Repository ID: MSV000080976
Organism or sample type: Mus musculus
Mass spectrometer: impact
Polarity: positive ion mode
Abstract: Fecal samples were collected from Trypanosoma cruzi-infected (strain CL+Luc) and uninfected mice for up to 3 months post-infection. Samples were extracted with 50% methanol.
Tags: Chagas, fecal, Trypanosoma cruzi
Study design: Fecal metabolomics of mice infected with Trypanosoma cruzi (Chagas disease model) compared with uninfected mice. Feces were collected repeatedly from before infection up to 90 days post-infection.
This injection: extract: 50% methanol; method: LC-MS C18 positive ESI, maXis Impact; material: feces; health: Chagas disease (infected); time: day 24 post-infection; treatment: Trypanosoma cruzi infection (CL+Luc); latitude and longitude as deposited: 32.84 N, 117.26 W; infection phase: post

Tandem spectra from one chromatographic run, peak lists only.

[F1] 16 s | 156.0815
++++ (> 70 %) at m/z 110.077.
+++ (30–70 %) at m/z 83.066, 93.050.
++ (10–30 %) at m/z 70.073, 82.059, 95.066, 111.075.
+ (≤ 10 %) at m/z 81.053, 105.007, 110.015, 123.018, 125.007, 131.023.

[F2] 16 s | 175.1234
++++ (> 70 %) at m/z 70.072.
++ (10–30 %) at m/z 113.075, 116.075, 130.102.
+ (≤ 10 %) at m/z 68.056, 71.073, 84.087, 86.066, 86.999, 87.051, 98.065, 113.037, 114.060, 141.074, 143.022, 158.095, 159.080, 161.035, 175.123.

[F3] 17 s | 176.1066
++++ (> 70 %) at m/z 70.072.
+++ (30–70 %) at m/z 113.076.
++ (10–30 %) at m/z 98.064, 116.076, 130.101.
+ (≤ 10 %) at m/z 71.056, 71.074, 72.087, 82.019, 84.087, 86.064, 87.049, 101.012, 113.014, 114.061, 115.093, 117.025, 119.025, 120.024, 128.027, 131.024, 133.041, 138.971, 143.022, 153.016, 159.081, 162.032.

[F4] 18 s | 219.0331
++++ (> 70 %) at m/z 119.024, 129.008, 147.019.
+++ (30–70 %) at m/z 101.013, 131.022, 143.023, 161.034, 162.998.
++ (10–30 %) at m/z 84.087, 84.966, 111.009, 113.013, 126.027, 126.977, 137.033, 142.040, 144.038, 144.988, 148.019, 149.015, 149.034, 154.973, 155.023, 159.016, 164.994, 190.993, 192.990, 200.977.

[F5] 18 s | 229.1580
++++ (> 70 %) at m/z 142.091, 229.159.
++ (10–30 %) at m/z 70.072, 114.059.
+ (≤ 10 %) at m/z 86.997, 96.087, 100.081, 114.096, 116.076, 124.081, 135.098, 136.103, 137.111, 140.007, 140.061, 143.093, 144.987, 148.087, 149.112, 158.069, 162.998, 164.996, 166.005, 184.017, 189.013, 190.995, 204.074, 227.143.

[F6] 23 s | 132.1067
++++ (> 70 %) at m/z 86.102.
++ (10–30 %) at m/z 69.077, 84.086.
+ (≤ 10 %) at m/z 68.990, 70.072, 86.998, 87.107, 88.997, 105.008.

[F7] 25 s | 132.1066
++++ (> 70 %) at m/z 86.102.
++ (10–30 %) at m/z 69.077, 87.106.
+ (≤ 10 %) at m/z 73.071, 84.086, 84.966, 86.997.

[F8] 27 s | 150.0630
++++ (> 70 %) at m/z 86.998, 105.008.
+++ (30–70 %) at m/z 84.051, 96.995, 123.019, 128.025.
++ (10–30 %) at m/z 61.020, 68.989, 82.020, 100.030, 106.010, 110.013, 118.039, 135.036, 146.034.
+ (≤ 10 %) at m/z 80.032, 84.088, 85.034, 85.053, 85.091, 87.033, 87.999, 88.995, 102.026, 102.058, 107.007, 111.016, 133.038.

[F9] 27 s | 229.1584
++++ (> 70 %) at m/z 142.091, 229.158.
++ (10–30 %) at m/z 70.072, 114.060, 131.023, 187.013, 196.064, 205.023.
+ (≤ 10 %) at m/z 84.050, 86.102, 87.000, 96.086, 98.997, 100.082, 105.007, 114.098, 116.076, 117.008, 123.017, 124.080, 125.075, 135.020, 149.033, 159.017, 169.001, 177.029, 206.024, 227.143.

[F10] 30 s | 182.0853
++++ (> 70 %) at m/z 91.060.
+++ (30–70 %) at m/z 95.055, 119.054, 123.049, 136.080.
++ (10–30 %) at m/z 105.050, 107.054, 131.024.
+ (≤ 10 %) at m/z 77.045, 92.062, 96.057, 103.059, 109.070, 113.013, 117.062, 118.069, 120.058, 121.068, 137.083, 147.048, 148.045, 149.034, 165.059.

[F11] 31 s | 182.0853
++++ (> 70 %) at m/z 91.060.
+++ (30–70 %) at m/z 95.054, 119.054, 123.049, 136.080.
++ (10–30 %) at m/z 105.050, 107.055.
+ (≤ 10 %) at m/z 77.044, 92.063, 96.058, 103.061, 109.070, 113.013, 117.062, 118.070, 120.057, 124.053, 131.024, 137.083, 147.048, 148.045, 149.033.

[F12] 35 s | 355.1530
++++ (> 70 %) at m/z 86.102, 132.106.
+++ (30–70 %) at m/z 162.059.
++ (10–30 %) at m/z 133.111.
+ (≤ 10 %) at m/z 87.106, 126.061, 129.109, 136.079, 138.059, 144.069, 149.015, 156.074, 159.001, 163.061, 168.072, 176.029, 184.052, 186.081, 191.028, 193.006, 204.093, 206.050, 219.996, 220.998, 224.057, 238.004, 243.060, 251.047.

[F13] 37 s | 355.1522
++++ (> 70 %) at m/z 86.102, 132.107.
+++ (30–70 %) at m/z 162.059.
+ (≤ 10 %) at m/z 84.051, 87.105, 110.078, 131.004, 133.108, 134.057, 138.058, 144.068, 149.019, 159.037, 163.062, 164.038, 167.027, 186.082, 191.024, 193.005, 196.064, 204.090, 206.047, 208.050, 219.998, 224.054, 228.055, 238.007, 256.020.

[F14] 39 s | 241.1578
++++ (> 70 %) at m/z 241.158.
+++ (30–70 %) at m/z 162.060.
++ (10–30 %) at m/z 150.060.
+ (≤ 10 %) at m/z 70.070, 84.052, 84.086, 91.059, 98.101, 110.075, 116.055, 116.074, 128.112, 130.092, 134.064, 136.080, 144.048, 144.109, 151.092, 152.078, 163.064, 168.108, 190.021, 193.007, 196.099, 208.034, 226.040, 236.030, 238.003.

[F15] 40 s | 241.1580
++++ (> 70 %) at m/z 241.158.
+++ (30–70 %) at m/z 150.059, 162.059.
++ (10–30 %) at m/z 84.087, 134.064, 196.101.
+ (≤ 10 %) at m/z 91.060, 98.101, 98.980, 116.056, 116.078, 123.047, 126.059, 128.112, 128.990, 132.048, 136.081, 138.060, 144.051, 144.105, 151.062, 163.062, 168.107, 190.021, 200.007, 208.031, 236.027, 238.008.

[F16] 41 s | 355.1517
++++ (> 70 %) at m/z 132.107.
+++ (30–70 %) at m/z 86.102, 162.059.
++ (10–30 %) at m/z 208.048, 238.007.
+ (≤ 10 %) at m/z 74.030, 84.089, 98.980, 110.078, 126.059, 130.092, 133.111, 134.049, 163.063, 167.030, 191.028, 199.038, 205.024, 219.995, 223.036, 224.055, 228.018, 239.014, 254.035, 255.049, 256.015, 280.017, 311.198.

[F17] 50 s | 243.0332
++++ (> 70 %) at m/z 162.059.
+++ (30–70 %) at m/z 241.158.
++ (10–30 %) at m/z 120.086, 134.064, 172.011, 190.021, 208.031, 226.042.
+ (≤ 10 %) at m/z 84.086, 107.054, 109.029, 116.055, 132.049, 133.054, 144.050, 150.058, 151.061, 158.097, 163.062, 188.037, 196.100, 199.043, 200.006, 207.023, 218.016, 219.997, 236.027, 238.004.

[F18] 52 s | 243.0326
++++ (> 70 %) at m/z 162.059.
++ (10–30 %) at m/z 134.065, 190.022, 208.033, 226.041, 236.026, 241.157.
+ (≤ 10 %) at m/z 84.086, 106.070, 110.077, 116.054, 116.077, 120.086, 135.068, 144.050, 150.059, 163.063, 172.011, 185.045, 188.039, 196.102, 199.043, 200.006, 207.022, 209.036, 218.015, 219.995, 238.006.

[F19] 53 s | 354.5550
++++ (> 70 %) at m/z 162.060.
+++ (30–70 %) at m/z 208.048.
++ (10–30 %) at m/z 199.044, 219.996, 238.007, 254.036.
+ (≤ 10 %) at m/z 86.102, 110.074, 120.085, 131.006, 134.064, 149.016, 150.060, 163.062, 164.039, 166.090, 185.046, 190.023, 191.030, 200.006, 209.048, 221.001, 230.043, 236.027, 239.009, 256.018, 280.014, 298.027.

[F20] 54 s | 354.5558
++++ (> 70 %) at m/z 162.059.
+++ (30–70 %) at m/z 199.044, 208.048.
++ (10–30 %) at m/z 219.997, 238.006, 254.036, 256.015.
+ (≤ 10 %) at m/z 86.104, 110.076, 120.085, 130.090, 134.065, 136.080, 144.051, 163.059, 166.093, 172.012, 185.048, 190.027, 194.051, 200.043, 218.013, 220.997, 226.042, 230.046, 236.028, 239.010, 280.015.

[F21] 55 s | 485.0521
++++ (> 70 %) at m/z 383.020.
+++ (30–70 %) at m/z 219.995, 238.006, 246.039, 280.017, 401.032.
++ (10–30 %) at m/z 162.058, 256.014, 259.013, 262.008, 262.034, 298.028, 365.009, 366.014, 384.020, 402.035.
+ (≤ 10 %) at m/z 86.103, 120.086, 137.050, 166.092, 208.051, 221.001, 245.034, 261.149, 281.018, 385.025, 403.034, 443.042.

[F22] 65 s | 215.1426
++++ (> 70 %) at m/z 116.075.
+++ (30–70 %) at m/z 70.072, 84.965.
++ (10–30 %) at m/z 72.086, 174.988.
+ (≤ 10 %) at m/z 84.085, 102.975, 142.989, 143.009, 156.977, 198.934.

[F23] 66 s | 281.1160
++++ (> 70 %) at m/z 120.085.
++ (10–30 %) at m/z 103.060, 151.127, 235.187.
+ (≤ 10 %) at m/z 84.086, 93.073, 98.982, 110.076, 119.096, 121.090, 123.049, 136.080, 137.051, 149.028, 150.080, 152.063, 162.057, 165.058, 167.086, 182.085, 227.889, 263.911.

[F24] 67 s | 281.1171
++++ (> 70 %) at m/z 120.085.
++ (10–30 %) at m/z 103.060, 235.183.
+ (≤ 10 %) at m/z 70.072, 84.087, 86.102, 93.078, 98.981, 107.056, 110.077, 121.089, 123.097, 133.072, 134.064, 134.101, 136.081, 146.063, 149.028, 150.080, 151.127, 152.066, 235.150, 236.187, 263.907, 272.924.

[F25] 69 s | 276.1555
++++ (> 70 %) at m/z 234.956.
++ (10–30 %) at m/z 198.934, 216.944, 252.965.
+ (≤ 10 %) at m/z 84.966, 85.035, 110.074, 149.025, 158.939, 213.924, 232.109, 235.953, 236.950, 248.944.

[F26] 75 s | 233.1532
++++ (> 70 %) at m/z 74.066, 86.102.
+++ (30–70 %) at m/z 132.110, 198.934, 216.944.
++ (10–30 %) at m/z 84.050, 84.086, 120.087, 128.055, 132.018, 146.066, 163.036, 169.140, 174.992, 186.084, 187.149.
+ (≤ 10 %) at m/z 124.120.

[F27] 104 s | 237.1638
++++ (> 70 %) at m/z 234.954.
+++ (30–70 %) at m/z 107.054.
++ (10–30 %) at m/z 120.085, 198.932, 216.943, 220.136.
+ (≤ 10 %) at m/z 110.076, 121.069, 168.927, 174.991, 178.092, 183.914, 186.943, 199.933, 201.926, 203.942, 208.931.

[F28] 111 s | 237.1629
++++ (> 70 %) at m/z 107.054, 234.955.
+++ (30–70 %) at m/z 216.945.
++ (10–30 %) at m/z 72.089, 198.935, 220.136.
+ (≤ 10 %) at m/z 108.060, 121.070, 168.930, 169.942, 185.933.

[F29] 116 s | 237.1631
++++ (> 70 %) at m/z 107.055, 234.955.
++ (10–30 %) at m/z 198.935, 216.946, 220.135.
+ (≤ 10 %) at m/z 70.072, 84.088, 84.963, 108.059, 120.085, 121.073, 131.006, 144.086, 147.117, 168.930, 168.977, 169.939, 180.920, 183.911, 184.974, 186.942, 201.924, 203.943, 219.087.

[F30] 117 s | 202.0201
++++ (> 70 %) at m/z 118.070, 146.065.
+++ (30–70 %) at m/z 132.086, 143.077, 144.084, 176.984.
++ (10–30 %) at m/z 115.059, 117.064, 130.070, 142.070, 158.974, 159.096, 170.064, 174.988, 188.075, 194.994.
+ (≤ 10 %) at m/z 91.059, 138.968, 140.963, 144.048, 149.041, 150.960, 151.056, 155.064, 156.976, 160.080, 167.055, 184.974.
